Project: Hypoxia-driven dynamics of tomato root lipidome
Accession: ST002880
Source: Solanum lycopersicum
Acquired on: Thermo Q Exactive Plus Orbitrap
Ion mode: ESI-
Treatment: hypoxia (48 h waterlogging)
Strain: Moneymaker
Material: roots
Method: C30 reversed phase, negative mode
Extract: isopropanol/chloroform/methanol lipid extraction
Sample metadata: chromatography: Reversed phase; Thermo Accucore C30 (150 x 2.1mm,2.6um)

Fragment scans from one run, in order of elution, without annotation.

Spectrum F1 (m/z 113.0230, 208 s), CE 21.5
{68.994, 999}

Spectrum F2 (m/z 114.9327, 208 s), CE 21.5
{68.994, 131},{97.930, 68},{99.924, 771},{114.933, 999}

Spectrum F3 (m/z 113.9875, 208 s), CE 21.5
{68.994, 999},{69.998, 754},{97.930, 261},{113.988, 212}

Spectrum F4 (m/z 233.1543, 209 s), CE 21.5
{71.029, 25},{71.033, 57},{129.906, 18},{233.154, 999}

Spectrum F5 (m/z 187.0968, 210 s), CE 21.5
{60.975, 34},{71.931, 39},{97.930, 93},{98.938, 96},
{99.924, 206},{100.932, 56},{113.925, 234},{115.919, 67},
{116.927, 50},{125.096, 414},{142.927, 107},{142.942, 41},
{158.892, 53},{159.893, 113},{187.097, 999}

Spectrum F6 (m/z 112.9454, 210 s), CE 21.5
{68.994, 999},{69.103, 36}

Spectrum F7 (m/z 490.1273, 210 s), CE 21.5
{59.912, 66},{69.022, 999},{69.027, 855},{212.910, 716},
{232.049, 78},{377.142, 398}

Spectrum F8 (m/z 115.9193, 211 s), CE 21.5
{99.924, 99},{115.919, 999}

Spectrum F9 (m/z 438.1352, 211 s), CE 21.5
{75.082, 74},{99.924, 745},{100.932, 210},{115.920, 375},
{116.986, 66},{144.922, 528},{183.791, 75},{393.137, 999}

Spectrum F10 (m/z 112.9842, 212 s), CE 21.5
{68.994, 999},{112.984, 103}

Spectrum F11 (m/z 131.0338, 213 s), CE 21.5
{87.043, 239},{99.924, 999},{113.925, 654},{131.033, 68}

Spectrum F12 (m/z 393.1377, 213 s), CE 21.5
{99.924, 58},{115.919, 78},{116.927, 114},{361.148, 61},
{364.084, 42},{393.138, 999}

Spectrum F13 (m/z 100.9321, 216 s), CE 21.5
{53.908, 7},{83.929, 10},{97.083, 7},{100.932, 999}

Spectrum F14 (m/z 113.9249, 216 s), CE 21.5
{68.994, 450},{69.998, 334},{97.930, 90},{98.020, 18},
{113.925, 999}

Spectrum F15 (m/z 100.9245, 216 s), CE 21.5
{99.924, 453},{100.903, 10},{100.924, 893},{100.932, 999},
{100.959, 9}

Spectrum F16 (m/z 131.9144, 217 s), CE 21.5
{70.581, 118},{99.924, 286},{100.932, 64},{115.919, 999}

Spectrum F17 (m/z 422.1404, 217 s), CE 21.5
{99.924, 827},{100.932, 220},{115.919, 508},{116.927, 66},
{144.922, 608},{359.131, 33},{373.112, 36},{377.143, 999},
{391.121, 46}

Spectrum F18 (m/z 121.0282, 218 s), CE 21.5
{68.682, 29},{70.683, 215},{75.669, 32},{79.071, 32},
{82.635, 35},{85.648, 32},{121.028, 999}

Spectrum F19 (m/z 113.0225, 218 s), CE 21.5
{68.994, 999}

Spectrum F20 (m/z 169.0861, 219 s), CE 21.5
{71.049, 94},{91.970, 82},{125.096, 999},{169.086, 310}

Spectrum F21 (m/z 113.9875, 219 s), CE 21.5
{68.994, 999},{69.998, 853},{84.021, 37},{97.930, 293},
{104.938, 37},{113.988, 207}

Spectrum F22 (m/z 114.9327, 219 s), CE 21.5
{68.994, 207},{76.000, 26},{97.930, 103},{99.924, 644},
{114.933, 999}

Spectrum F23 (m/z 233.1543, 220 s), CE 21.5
{70.927, 80},{83.049, 30},{86.013, 20},{188.942, 18},
{233.154, 999}

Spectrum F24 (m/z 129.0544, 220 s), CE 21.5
{85.028, 999},{97.930, 898},{99.925, 943},{121.038, 815},
{125.014, 784}

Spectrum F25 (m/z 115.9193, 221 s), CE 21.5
{99.924, 110},{115.919, 999}

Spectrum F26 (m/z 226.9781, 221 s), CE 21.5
{68.994, 75},{112.984, 999}

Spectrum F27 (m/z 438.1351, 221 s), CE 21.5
{63.026, 47},{70.877, 283},{99.924, 758},{100.932, 118},
{115.919, 466},{116.927, 61},{144.923, 475},{288.228, 53},
{393.138, 999}

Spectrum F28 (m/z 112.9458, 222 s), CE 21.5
{68.994, 999},{69.023, 41}

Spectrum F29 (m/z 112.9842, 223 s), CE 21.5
{68.994, 999},{112.984, 101}

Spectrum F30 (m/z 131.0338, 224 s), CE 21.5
{64.986, 62},{87.044, 145},{99.924, 999},{113.925, 736}

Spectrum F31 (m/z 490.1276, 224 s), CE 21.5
{57.003, 119},{81.929, 97},{131.103, 107},{212.910, 999},
{219.757, 118},{328.022, 122},{358.708, 112},{377.142, 955}

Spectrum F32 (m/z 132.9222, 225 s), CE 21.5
{100.932, 57},{115.919, 999},{116.920, 45},{132.922, 209}

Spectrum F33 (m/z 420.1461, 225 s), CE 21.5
{92.995, 118},{97.930, 674},{98.937, 162},{113.925, 469},
{136.000, 136},{142.928, 428},{290.168, 137},{346.425, 160},
{375.148, 999}

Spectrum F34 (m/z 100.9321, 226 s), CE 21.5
{84.025, 7},{100.932, 999}

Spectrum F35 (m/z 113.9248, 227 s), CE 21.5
{67.908, 21},{68.994, 567},{69.998, 499},{93.901, 19},
{97.930, 113},{113.925, 999}

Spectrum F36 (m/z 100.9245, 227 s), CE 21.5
{68.897, 9},{100.924, 999}

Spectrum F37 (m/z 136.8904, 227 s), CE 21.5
{80.993, 49},{93.033, 161},{93.044, 86},{120.162, 56},
{136.891, 999}

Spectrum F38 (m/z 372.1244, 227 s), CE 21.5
{99.924, 813},{100.932, 194},{115.919, 415},{122.965, 117},
{144.922, 420},{175.942, 117},{237.125, 126},{288.851, 146},
{327.126, 999}

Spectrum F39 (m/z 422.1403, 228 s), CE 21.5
{99.924, 842},{100.932, 237},{115.919, 508},{116.927, 62},
{144.922, 570},{308.072, 32},{359.132, 38},{377.142, 999},
{391.122, 44}

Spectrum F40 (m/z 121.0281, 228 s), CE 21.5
{58.988, 29},{67.065, 42},{121.028, 999}

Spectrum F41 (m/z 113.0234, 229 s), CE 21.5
{68.994, 999}

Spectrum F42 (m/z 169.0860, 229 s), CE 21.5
{50.571, 80},{70.261, 770},{71.769, 75},{101.793, 78},
{125.096, 999},{137.474, 78},{164.179, 105},{167.397, 84},
{169.086, 310}

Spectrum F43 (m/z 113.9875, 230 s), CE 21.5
{68.994, 999},{69.998, 871},{97.930, 178},{113.988, 205}

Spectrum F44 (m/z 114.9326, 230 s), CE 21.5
{68.994, 228},{97.930, 69},{99.924, 655},{114.933, 999}

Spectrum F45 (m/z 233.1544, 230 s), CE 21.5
{71.143, 90},{71.146, 49},{233.154, 999}

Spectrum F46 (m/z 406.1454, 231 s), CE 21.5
{62.072, 146},{70.928, 895},{99.924, 241},{103.937, 161},
{115.919, 145},{344.145, 999},{351.246, 201},{360.142, 194},
{362.154, 369},{376.136, 174},{406.145, 507}

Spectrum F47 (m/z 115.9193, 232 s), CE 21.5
{99.924, 100},{115.919, 999}

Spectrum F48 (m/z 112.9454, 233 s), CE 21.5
{68.994, 999}

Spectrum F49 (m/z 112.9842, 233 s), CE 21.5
{68.994, 999},{112.984, 100}

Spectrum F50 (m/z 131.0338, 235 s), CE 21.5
{87.044, 167},{99.924, 999},{113.925, 731},{131.034, 70}

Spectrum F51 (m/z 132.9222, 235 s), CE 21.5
{100.932, 63},{115.919, 999},{116.919, 49},{132.922, 223}

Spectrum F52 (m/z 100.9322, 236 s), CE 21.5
{98.044, 7},{100.932, 999}

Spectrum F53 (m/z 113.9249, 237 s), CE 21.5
{68.994, 275},{69.998, 305},{97.930, 107},{113.925, 999}

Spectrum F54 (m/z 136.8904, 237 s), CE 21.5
{51.034, 44},{93.033, 171},{93.044, 39},{132.117, 46},
{135.078, 49},{136.891, 999}

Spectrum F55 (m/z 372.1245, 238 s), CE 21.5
{99.924, 559},{100.932, 187},{115.919, 363},{144.922, 430},
{200.858, 326},{206.852, 82},{212.910, 178},{327.127, 999}

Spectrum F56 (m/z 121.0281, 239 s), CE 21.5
{93.965, 45},{94.029, 46},{121.028, 999}

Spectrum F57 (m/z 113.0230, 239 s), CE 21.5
{68.994, 999}

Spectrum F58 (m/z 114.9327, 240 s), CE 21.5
{68.994, 151},{75.980, 23},{97.930, 75},{99.924, 653},
{114.933, 999}

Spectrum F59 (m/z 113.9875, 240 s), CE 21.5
{68.994, 999},{69.998, 833},{97.930, 272},{113.988, 131}

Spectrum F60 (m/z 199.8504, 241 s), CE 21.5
{71.029, 23},{71.033, 23},{99.925, 25},{156.895, 10},
{199.850, 999}
